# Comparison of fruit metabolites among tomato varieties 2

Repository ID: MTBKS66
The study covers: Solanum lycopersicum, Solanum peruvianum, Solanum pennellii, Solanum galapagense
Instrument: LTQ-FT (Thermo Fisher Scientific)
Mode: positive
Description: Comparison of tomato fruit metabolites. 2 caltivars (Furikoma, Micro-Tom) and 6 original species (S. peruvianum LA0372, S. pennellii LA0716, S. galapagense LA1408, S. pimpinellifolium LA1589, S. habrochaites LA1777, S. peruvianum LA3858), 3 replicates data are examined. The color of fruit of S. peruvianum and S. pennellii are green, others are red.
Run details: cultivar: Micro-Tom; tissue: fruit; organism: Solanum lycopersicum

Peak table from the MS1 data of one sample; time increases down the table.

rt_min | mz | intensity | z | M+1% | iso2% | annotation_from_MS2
16.43 | 605.204 | 1.1e5 | - | - | - |
16.46 | 649.296 | 4.7e5 | 1 | 32 | 6 |
16.46 | 977.302 | 4.6e5 | 1 | 48 | - |
16.46 | 773.197 | 1.6e5 | 1 | 39 | - |
16.46 | 445.205 | 9.4e4 | - | - | - |
16.49 | 773.213 | 1.3e6 | 1 | 36 | 8 |
16.49 | 235.180 | 2.9e5 | - | - | - |
16.55 | 376.038 | 3.5e5 | 1 | 15 | 95 |
16.55 | 380.032 | 9.9e4 | 1 | 21 | - |
16.55 | 688.191 | 9.5e4 | - | - | - |
16.58 | 235.180 | 3.0e5 | - | - | - |
16.66 | 207.149 | 1.4e5 | 1 | 12 | - |
16.69 | 235.180 | 2.6e5 | - | - | - |
16.78 | 343.102 | 1.9e5 | 1 | 14 | - |
16.78 | 331.102 | 9.0e4 | - | - | - |
16.87 | 177.167 | 9.8e4 | - | - | - |
16.90 | 380.032 | 9.5e4 | - | - | - |
16.92 | 874.255 | 1.6e5 | 1 | 37 | - |
16.95 | 235.180 | 2.9e5 | 1 | 14 | - |
17.07 | 597.181 | 6.9e5 | 1 | 28 | 4 |
17.07 | 597.171 | 9.3e4 | 1 | 30 | - |
17.15 | 556.149 | 6.5e5 | 1 | 24 | 4 |
17.15 | 556.140 | 1.1e5 | 1 | 24 | 23 |
17.21 | 757.218 | 1.1e6 | 1 | 35 | 9 | C33H41O20+
17.21 | 378.036 | 2.6e5 | - | - | - |
17.25 | 343.102 | 2.2e5 | 1 | 16 | - |
17.25 | 192.077 | 1.3e5 | - | - | - |
17.31 | 549.254 | 2.1e5 | 1 | 27 | - |
17.37 | 235.181 | 2.9e5 | 1 | 15 | - |
17.37 | 785.737 | 8.9e4 | - | - | - |
17.40 | 742.214 | 1.8e5 | 1 | 27 | - |
17.46 | 235.181 | 3.1e5 | 1 | 14 | - |
17.46 | 761.251 | 2.0e5 | 1 | 32 | - |
17.46 | 487.208 | 1.1e5 | 1 | 23 | - |
17.46 | 202.134 | 9.8e4 | - | - | - |
17.50 | 376.038 | 3.4e5 | 1 | 16 | - |
17.50 | 327.108 | 1.9e5 | 1 | 15 | - |
17.50 | 344.134 | 1.9e5 | 1 | 16 | - |
17.50 | 597.182 | 1.6e5 | 1 | 27 | - |
17.50 | 578.228 | 8.9e4 | 1 | 30 | - |
17.52 | 377.108 | 1.6e5 | 1 | 13 | - |
17.58 | 742.215 | 3.4e5 | 1 | 32 | 6 |
17.58 | 487.193 | 1.4e5 | - | - | - |
17.64 | 355.103 | 2.2e5 | 1 | 16 | - |
17.70 | 614.804 | 1.2e6 | 2 | 68 | - |
17.70 | 772.452 | 1.2e6 | 1 | 42 | 10 |
17.70 | 1228.609 | 9.1e5 | 1 | 80 | 17 |
17.70 | 1229.114 | 5.2e5 | 2 | 140 | - |
17.70 | 819.741 | 2.9e5 | - | - | - |
17.70 | 609.288 | 2.1e5 | - | - | - |
17.70 | 533.777 | 1.4e5 | - | - | - |
17.70 | 623.319 | 1.4e5 | 2 | 51 | - |
17.70 | 610.400 | 1.3e5 | 1 | 28 | - |
17.70 | 457.158 | 1.2e5 | - | - | - |
17.70 | 1228.549 | 1.2e5 | 1 | 63 | - |
17.70 | 742.224 | 1.1e5 | - | - | - |
17.73 | 772.432 | 8.9e4 | 1 | 34 | - |
17.86 | 355.102 | 3.1e5 | - | - | - |
17.88 | 235.181 | 3.0e5 | - | - | - |
17.91 | 685.191 | 1.4e5 | 1 | 29 | - |
18.00 | 380.033 | 9.4e4 | - | - | - |
18.03 | 525.218 | 9.2e4 | - | - | - |
18.13 | 378.035 | 3.4e5 | - | - | - |
18.13 | 235.181 | 3.0e5 | - | - | - |
18.32 | 235.181 | 3.1e5 | 1 | 14 | - |
18.32 | 716.836 | 1.3e5 | 2 | 69 | - |
18.35 | 976.515 | 1.0e5 | 1 | 46 | - |
18.39 | 772.455 | 3.1e5 | 1 | 41 | - |
18.39 | 614.806 | 3.1e5 | 2 | 61 | - |
18.39 | 1228.607 | 1.1e5 | - | - | - |
18.39 | 705.342 | 9.6e4 | - | - | - |
18.39 | 457.156 | 9.5e4 | - | - | - |
18.42 | 635.811 | 9.0e5 | 2 | 68 | - |
18.42 | 814.466 | 8.2e5 | 1 | 46 | - |
18.45 | 609.287 | 2.6e5 | - | - | - |
18.53 | 623.810 | 1.2e6 | 2 | 57 | - |
18.53 | 790.463 | 1.0e6 | 1 | 44 | - |
18.53 | 1246.625 | 3.3e5 | - | - | - |
18.53 | 628.409 | 1.6e5 | - | - | - |
18.53 | 632.324 | 1.5e5 | 2 | 54 | - |
18.53 | 542.784 | 1.3e5 | - | - | - |
18.56 | 235.181 | 3.3e5 | 1 | 13 | - |
18.67 | 387.202 | 3.6e5 | 1 | 9 | - |
18.70 | 615.193 | 1.4e5 | - | - | - |
18.74 | 597.182 | 8.8e4 | 1 | 27 | - |
18.77 | 540.765 | 9.7e4 | 2 | 50 | - |
18.77 | 624.375 | 8.1e4 | - | - | - |
18.87 | 376.039 | 3.4e5 | 1 | 16 | 97 |
18.87 | 609.282 | 3.2e5 | 1 | 37 | - |
18.87 | 380.033 | 1.0e5 | - | - | - |
18.94 | 353.145 | 9.8e4 | - | - | - |
19.00 | 695.368 | 5.3e5 | 1 | 34 | - |
19.00 | 716.836 | 1.6e5 | 2 | 71 | - |
19.00 | 976.516 | 1.2e5 | - | - | - |
19.03 | 743.204 | 2.8e6 | 1 | 35 | 9 |
19.06 | 235.181 | 3.2e5 | - | - | - |
19.06 | 743.187 | 2.9e5 | 1 | 27 | - |
19.06 | 743.221 | 1.3e5 | - | - | - |
19.09 | 635.810 | 1.6e5 | 2 | 57 | - |
19.13 | 814.464 | 1.5e5 | 1 | 48 | 13 |
19.16 | 716.836 | 7.3e5 | 2 | 72 | - |
19.16 | 976.517 | 6.2e5 | 1 | 50 | 13 |
19.16 | 1432.682 | 2.2e5 | 1 | 78 | - |
19.22 | 994.529 | 9.3e4 | - | - | - |
19.26 | 378.036 | 3.4e5 | - | - | - |
19.29 | 394.097 | 4.1e5 | - | - | - |
19.29 | 634.802 | 3.7e5 | 2 | 65 | - |
19.29 | 812.448 | 3.7e5 | 1 | 43 | - |
19.29 | 235.181 | 3.3e5 | 1 | 14 | - |
19.29 | 1268.606 | 1.9e5 | - | - | - |
19.32 | 841.868 | 8.1e4 | - | - | - |
19.36 | 644.815 | 1.3e6 | 2 | 62 | - |
19.36 | 832.477 | 8.3e5 | 1 | 41 | - |
19.36 | 1288.640 | 2.1e5 | - | - | - |
19.36 | 653.330 | 1.7e5 | 2 | 45 | - |
19.36 | 670.422 | 1.5e5 | - | - | - |
19.36 | 563.789 | 1.3e5 | - | - | - |
19.36 | 853.419 | 8.4e4 | - | - | - |
19.39 | 219.150 | 2.5e5 | - | - | - |
19.39 | 650.819 | 9.9e4 | 2 | 63 | - |
19.42 | 235.181 | 3.3e5 | - | - | - |
19.42 | 457.158 | 1.9e5 | - | - | - |
19.46 | 652.410 | 1.4e5 | 1 | 47 | - |
19.46 | 635.797 | 1.0e5 | 2 | 64 | - |
19.46 | 644.324 | 9.7e4 | - | - | - |
19.49 | 635.810 | 2.1e6 | 2 | 73 | - |
19.52 | 1270.632 | 6.5e6 | 2 | 78 | - |
19.52 | 814.468 | 2.2e6 | 1 | 44 | 10 |
19.52 | 847.421 | 7.7e5 | 3 | 131 | - |
19.52 | 832.366 | 5.7e5 | 2 | 97 | - |
19.52 | 1270.979 | 4.9e5 | 1 | 22 | - |
19.52 | 1270.896 | 3.4e5 | - | - | - |
19.52 | 1273.649 | 1.9e5 | - | - | - |
19.52 | 815.456 | 1.2e5 | - | - | - |
19.52 | 142.098 | 1.0e5 | - | - | - |
19.52 | 1270.937 | 9.9e4 | - | - | - |
19.52 | 832.347 | 8.7e4 | 2 | 147 | - |
19.52 | 569.791 | 8.3e4 | 2 | 36 | - |
19.55 | 1271.310 | 4.3e5 | - | - | - |
19.55 | 1270.555 | 3.2e5 | 2 | 108 | - |
19.55 | 376.041 | 2.4e5 | - | - | - |
19.55 | 847.401 | 1.2e5 | 3 | 132 | - |
19.55 | 847.718 | 9.3e4 | - | - | - |
19.58 | 636.313 | 1.4e6 | 1 | 9 | - |
19.58 | 554.785 | 2.4e5 | 2 | 46 | - |
19.68 | 378.036 | 3.6e5 | 1 | 12 | - |
19.68 | 235.181 | 3.2e5 | - | - | - |
19.68 | 580.162 | 2.6e5 | 1 | 20 | - |
19.68 | 567.174 | 1.6e5 | 1 | 21 | - |
19.68 | 367.161 | 8.2e4 | - | - | - |
19.74 | 376.039 | 3.4e5 | - | - | - |
19.74 | 609.285 | 3.0e5 | 1 | 32 | - |
19.81 | 727.210 | 1.1e6 | 1 | 29 | 6 |
19.81 | 533.261 | 1.4e5 | - | - | - |
19.81 | 534.785 | 1.1e5 | 2 | 62 | - |
19.81 | 612.412 | 9.3e4 | - | - | - |
19.84 | 473.203 | 1.6e5 | - | - | - |
19.90 | 525.779 | 1.4e5 | 2 | 43 | - |
19.90 | 594.403 | 9.4e4 | 1 | 31 | - |
19.93 | 523.140 | 4.2e5 | 1 | 19 | - |
19.93 | 599.208 | 1.8e5 | 1 | 25 | 94 |
19.96 | 599.198 | 2.9e6 | 1 | 28 | 6 |
19.96 | 599.187 | 4.1e5 | 1 | 24 | - |
19.98 | 235.181 | 3.2e5 | 1 | 2 | - |
20.01 | 533.777 | 5.6e5 | 2 | 44 | - |
20.01 | 610.399 | 3.0e5 | 1 | 45 | - |
20.09 | 611.161 | 1.0e7 | 1 | 21 | 4 |
20.09 | 1221.335 | 4.1e5 | 1 | 67 | 23 |
20.12 | 1050.563 | 1.7e5 | 1 | 58 | - |
20.12 | 611.181 | 1.6e5 | 1 | 30 | - |
20.12 | 202.090 | 8.1e4 | - | - | - |
20.15 | 525.781 | 1.8e5 | 2 | 46 | - |
20.18 | 597.184 | 2.8e5 | 1 | 22 | - |
20.21 | 533.261 | 2.7e5 | 1 | 22 | - |
20.21 | 202.090 | 2.1e5 | - | - | - |
20.21 | 540.766 | 1.2e5 | - | - | - |
20.21 | 624.377 | 8.0e4 | - | - | - |
20.27 | 347.171 | 1.2e5 | - | - | - |
20.29 | 235.181 | 3.1e5 | 1 | 16 | - |
20.35 | 378.036 | 3.3e5 | - | - | - |
20.35 | 235.181 | 3.2e5 | 1 | 15 | - |
20.35 | 884.598 | 1.9e5 | 2 | 86 | - |
20.35 | 884.347 | 1.2e5 | 2 | 146 | - |
20.41 | 473.203 | 4.3e5 | 1 | 20 | - |
20.45 | 923.872 | 2.8e5 | - | - | - |
20.45 | 923.622 | 2.3e5 | 2 | 115 | - |
20.45 | 924.374 | 1.3e5 | - | - | - |
20.48 | 235.181 | 3.3e5 | - | - | - |
20.54 | 435.130 | 1.6e5 | - | - | - |
20.54 | 380.034 | 1.0e5 | - | - | - |
20.57 | 561.772 | 2.1e5 | 2 | 54 | - |
20.57 | 666.388 | 1.6e5 | - | - | - |
20.57 | 1122.539 | 1.1e5 | 1 | 47 | - |
20.60 | 373.144 | 2.6e5 | - | - | - |
20.66 | 554.782 | 1.3e6 | 2 | 59 | - |
20.66 | 652.408 | 1.1e6 | 1 | 36 | 5 |
20.66 | 1108.562 | 9.2e5 | 1 | 57 | 19 |
20.66 | 376.040 | 2.7e5 | - | - | - |
20.66 | 563.296 | 2.2e5 | 2 | 47 | - |
20.66 | 554.772 | 1.9e5 | 2 | 48 | - |
20.66 | 457.157 | 1.7e5 | 1 | 18 | - |
20.66 | 473.756 | 8.5e4 | - | - | - |
20.69 | 1108.519 | 1.1e5 | 1 | 50 | - |
20.69 | 652.394 | 9.8e4 | 1 | 36 | - |
20.75 | 451.124 | 9.3e5 | 1 | 21 | - |
20.75 | 535.203 | 3.0e5 | 1 | 24 | - |
20.75 | 451.118 | 1.3e5 | 1 | 23 | - |
20.75 | 901.243 | 9.8e4 | - | - | - |
20.87 | 435.129 | 3.0e5 | 1 | 22 | - |
20.96 | 561.772 | 6.7e5 | 2 | 58 | - |
20.96 | 666.387 | 5.9e5 | 1 | 32 | - |
20.96 | 1122.540 | 5.6e5 | 1 | 57 | 19 |
20.96 | 457.157 | 9.7e4 | - | - | - |
20.99 | 378.036 | 3.7e5 | - | - | - |
20.99 | 235.181 | 3.5e5 | - | - | - |
21.02 | 685.201 | 2.4e5 | 1 | 31 | - |
21.05 | 909.620 | 5.1e5 | 1 | 11 | - |
21.05 | 909.370 | 4.1e5 | 2 | 102 | - |
21.05 | 465.105 | 2.9e5 | 1 | 16 | - |
21.05 | 910.121 | 2.6e5 | - | - | - |
21.05 | 841.357 | 2.6e5 | 1 | 36 | 10 |
21.05 | 909.120 | 2.1e5 | - | - | - |
21.10 | 595.167 | 4.3e6 | 1 | 29 | 6 |
21.10 | 595.156 | 7.4e5 | 1 | 22 | - |
21.10 | 1189.341 | 1.1e5 | 1 | 63 | - |
21.19 | 235.181 | 3.3e5 | 1 | 15 | - |
21.25 | 1024.410 | 1.8e5 | 2 | 77 | - |
21.25 | 1024.159 | 1.6e5 | 2 | 93 | - |
21.25 | 625.178 | 1.3e5 | 1 | 24 | - |
21.32 | 949.265 | 1.6e5 | 1 | 40 | - |
21.32 | 380.033 | 9.5e4 | - | - | - |
21.38 | 1345.634 | 9.1e4 | - | - | - |
21.45 | 951.483 | 2.4e5 | 1 | 47 | - |
21.45 | 505.135 | 9.9e4 | - | - | - |
21.45 | 1329.640 | 8.1e4 | 1 | 83 | 32 |
21.49 | 235.181 | 3.4e5 | - | - | - |
21.52 | 1050.552 | 2.1e5 | 1 | 54 | - |
21.54 | 235.181 | 3.3e5 | 1 | 16 | - |
21.54 | 551.104 | 1.6e5 | 1 | 20 | - |
21.60 | 204.105 | 3.4e5 | - | - | - |
21.60 | 380.033 | 1.1e5 | - | - | - |
21.63 | 245.132 | 1.3e5 | - | - | - |
21.66 | 567.171 | 7.0e5 | 1 | 28 | 3 |
21.66 | 567.162 | 1.1e5 | 1 | 27 | - |
21.69 | 581.188 | 8.3e4 | - | - | - |
21.72 | 889.242 | 2.1e5 | 1 | 41 | - |
21.72 | 507.150 | 1.1e5 | - | - | - |
21.79 | 235.181 | 3.2e5 | - | - | - |
21.82 | 376.038 | 3.8e5 | 1 | 16 | - |
21.82 | 380.033 | 1.2e5 | - | - | - |
21.85 | 235.181 | 3.6e5 | - | - | - |
21.85 | 1009.904 | 8.7e4 | 2 | 116 | - |
21.91 | 576.390 | 1.2e5 | 1 | 30 | - |
21.91 | 516.773 | 1.2e5 | - | - | - |
21.94 | 1032.542 | 1.7e5 | 1 | 58 | - |
21.97 | 537.125 | 6.1e5 | 1 | 23 | 2 |
21.97 | 537.116 | 1.1e5 | 1 | 20 | - |
22.02 | 378.035 | 3.8e5 | - | - | - |
22.02 | 433.114 | 1.6e5 | 1 | 22 | - |
22.05 | 1092.563 | 2.2e5 | 1 | 59 | - |
22.05 | 546.784 | 2.2e5 | 2 | 46 | - |
22.05 | 636.412 | 1.7e5 | 1 | 30 | - |
22.26 | 1034.560 | 2.4e6 | 1 | 57 | 19 |
22.26 | 517.782 | 1.6e6 | 2 | 54 | - |
22.26 | 578.407 | 1.5e6 | 1 | 36 | 4 |
22.26 | 526.296 | 3.8e5 | 2 | 44 | - |
22.26 | 457.158 | 2.5e5 | 1 | 15 | - |
22.26 | 416.355 | 1.3e5 | 1 | 15 | - |
22.26 | 436.756 | 9.8e4 | - | - | - |
22.26 | 872.509 | 9.3e4 | - | - | - |
22.37 | 435.123 | 2.2e5 | 1 | 20 | 7 |
22.40 | 435.129 | 1.5e6 | 1 | 23 | 1 |
22.40 | 869.254 | 1.8e5 | 1 | 48 | - |
22.43 | 776.760 | 8.3e4 | - | - | - |
22.45 | 765.557 | 2.6e5 | - | - | - |
22.45 | 765.357 | 2.4e5 | - | - | - |
22.45 | 683.186 | 2.3e5 | 1 | 28 | - |
22.45 | 765.757 | 2.2e5 | - | - | - |
22.45 | 956.693 | 1.9e5 | 2 | 70 | - |
22.45 | 956.443 | 1.7e5 | 2 | 107 | - |
22.45 | 765.958 | 1.6e5 | - | - | - |
22.45 | 765.157 | 1.1e5 | - | - | - |
22.45 | 766.159 | 8.3e4 | - | - | - |
22.48 | 834.384 | 2.6e5 | - | - | - |
22.48 | 834.584 | 2.4e5 | - | - | - |
22.48 | 834.184 | 1.7e5 | 1 | 27 | - |
22.48 | 834.784 | 1.4e5 | - | - | - |
22.48 | 1042.727 | 1.1e5 | - | - | - |
22.48 | 142.098 | 9.1e4 | - | - | - |
22.48 | 834.985 | 8.9e4 | - | - | - |
22.48 | 1042.476 | 8.7e4 | 2 | 94 | - |
22.51 | 235.181 | 3.6e5 | - | - | - |
22.64 | 808.968 | 1.6e5 | - | - | - |
22.64 | 808.767 | 1.6e5 | - | - | - |
22.64 | 808.568 | 1.2e5 | - | - | - |
22.64 | 809.168 | 1.1e5 | - | - | - |
22.64 | 1010.710 | 1.0e5 | - | - | - |
22.67 | 235.181 | 3.7e5 | - | - | - |
22.67 | 465.140 | 2.1e5 | 1 | 19 | - |
22.73 | 810.919 | 1.7e5 | 1 | 15 | - |
22.79 | 380.033 | 1.2e5 | 1 | 19 | 9 |
22.83 | 609.282 | 3.8e5 | 1 | 33 | 6 |
22.83 | 235.181 | 3.6e5 | - | - | - |
22.86 | 376.039 | 4.0e5 | 1 | 16 | 97 |
22.86 | 810.418 | 2.1e5 | 1 | 35 | - |
22.89 | 847.230 | 9.8e4 | 1 | 48 | - |
22.89 | 513.197 | 8.9e4 | 1 | 24 | - |
23.01 | 1048.572 | 1.8e5 | 1 | 55 | - |
23.01 | 592.421 | 1.0e5 | - | - | - |
23.01 | 524.789 | 9.9e4 | - | - | - |
23.04 | 378.036 | 3.8e5 | - | - | - |
23.04 | 457.208 | 2.4e5 | 1 | 22 | - |
23.13 | 235.181 | 3.5e5 | - | - | - |
23.22 | 1093.436 | 1.0e5 | - | - | - |
23.25 | 1092.982 | 2.0e6 | - | - | - |
23.25 | 1093.228 | 1.6e6 | - | - | - |
23.25 | 1092.702 | 1.7e5 | - | - | - |
23.25 | 1456.910 | 1.3e5 | 3 | 143 | - |
23.25 | 142.098 | 1.2e5 | - | - | - |
23.28 | 1093.257 | 4.8e6 | 2 | 73 | - |
23.28 | 1093.010 | 3.0e6 | 2 | 156 | - |
23.28 | 1092.763 | 9.7e5 | - | - | - |
23.28 | 1093.475 | 9.6e5 | - | - | - |
23.28 | 1456.691 | 2.5e5 | 3 | 187 | - |
23.28 | 378.039 | 2.1e5 | 1 | 15 | - |
23.36 | 435.130 | 8.0e5 | 1 | 21 | - |
23.36 | 435.124 | 1.3e5 | - | - | - |
23.36 | 1216.042 | 8.0e4 | - | - | - |
23.39 | 1107.504 | 1.2e6 | 2 | 84 | - |
23.39 | 1107.255 | 9.0e5 | 2 | 140 | - |
23.39 | 1107.007 | 3.8e5 | - | - | - |
23.39 | 1107.717 | 1.1e5 | - | - | - |
23.45 | 235.181 | 3.6e5 | 1 | 13 | - |
23.47 | 679.300 | 5.0e5 | 1 | 32 | - |
23.50 | 827.263 | 7.1e5 | 1 | 39 | 9 |
23.50 | 457.208 | 2.9e5 | 1 | 21 | - |
23.53 | 1041.257 | 9.2e4 | 1 | 44 | - |
23.56 | 521.129 | 1.8e6 | 1 | 21 | 2 |
23.56 | 521.121 | 2.5e5 | 1 | 23 | - |
23.59 | 235.181 | 3.6e5 | - | - | - |
23.59 | 1164.042 | 8.7e4 | 2 | 74 | - |
23.67 | 235.181 | 3.5e5 | - | - | - |
23.70 | 343.169 | 9.4e4 | - | - | - |
23.73 | 235.180 | 3.5e5 | - | - | - |
23.79 | 551.140 | 4.2e5 | 1 | 23 | - |
23.87 | 521.129 | 1.1e5 | 1 | 21 | - |
23.90 | 677.282 | 8.5e4 | - | - | - |
23.93 | 235.180 | 3.6e5 | - | - | - |
24.26 | 235.180 | 3.8e5 | - | - | - |
24.29 | 811.266 | 1.3e5 | 1 | 39 | - |
24.32 | 488.176 | 8.7e4 | - | - | - |
24.58 | 235.181 | 3.5e5 | - | - | - |
24.91 | 380.032 | 1.3e5 | - | - | - |
25.05 | 224.186 | 1.7e5 | - | - | - |
25.05 | 207.159 | 1.0e5 | 1 | 9 | - |
25.13 | 235.180 | 3.5e5 | - | - | - |
25.13 | 224.186 | 7.8e4 | - | - | - |
25.19 | 807.345 | 1.1e5 | 1 | 45 | - |
25.23 | 443.227 | 9.2e4 | - | - | - |
25.39 | 235.180 | 3.6e5 | - | - | - |
25.39 | 810.918 | 2.0e5 | - | - | - |
25.84 | 235.180 | 3.8e5 | 1 | 12 | - |
25.84 | 380.032 | 1.2e5 | 1 | 19 | - |
26.09 | 235.180 | 3.6e5 | - | - | - |
26.12 | 289.071 | 1.8e5 | 1 | 15 | - | C15H13O6+
26.40 | 235.180 | 3.6e5 | - | - | - |
26.46 | 380.032 | 1.3e5 | - | - | - |
26.49 | 235.180 | 3.7e5 | - | - | - |
26.75 | 235.180 | 3.7e5 | - | - | - |
27.07 | 380.032 | 1.3e5 | - | - | - |
27.13 | 235.180 | 3.6e5 | - | - | - |
27.45 | 380.032 | 1.3e5 | - | - | - |
27.58 | 235.180 | 3.6e5 | 1 | 16 | - |
27.77 | 235.180 | 3.7e5 | 1 | 15 | - |
27.88 | 380.033 | 1.3e5 | - | - | - |
28.15 | 380.032 | 1.2e5 | - | - | - |
28.32 | 273.075 | 5.3e6 | 1 | 13 | 1 |
28.35 | 273.071 | 2.7e5 | - | - | - |
28.43 | 273.076 | 1.1e6 | 1 | 28 | 4 |
28.43 | 235.180 | 3.6e5 | - | - | - |
28.58 | 235.180 | 3.8e5 | 1 | 14 | - |
28.61 | 380.032 | 1.3e5 | - | - | - |
28.77 | 235.180 | 3.7e5 | 1 | 16 | - |
28.98 | 380.032 | 1.3e5 | - | - | - |
29.18 | 235.180 | 3.7e5 | 1 | 14 | - |
29.24 | 380.032 | 1.3e5 | - | - | - |
29.45 | 380.032 | 1.3e5 | - | - | - |
29.52 | 235.180 | 3.7e5 | 1 | 15 | - |
29.55 | 550.314 | 8.0e4 | - | - | - |
29.67 | 343.053 | 2.7e5 | - | - | - |
29.86 | 235.180 | 3.6e5 | 1 | 15 | - |
30.03 | 380.032 | 1.3e5 | - | - | - |
30.06 | 235.180 | 3.8e5 | 1 | 15 | - |
30.40 | 316.285 | 2.1e5 | - | - | - |
30.56 | 235.181 | 3.7e5 | 1 | 2 | - |
30.63 | 235.180 | 3.8e5 | - | - | - |
30.63 | 380.032 | 1.3e5 | - | - | - |
30.79 | 235.181 | 3.8e5 | - | - | - |
31.08 | 235.180 | 3.9e5 | 1 | 15 | - |
31.23 | 380.032 | 1.3e5 | - | - | - |
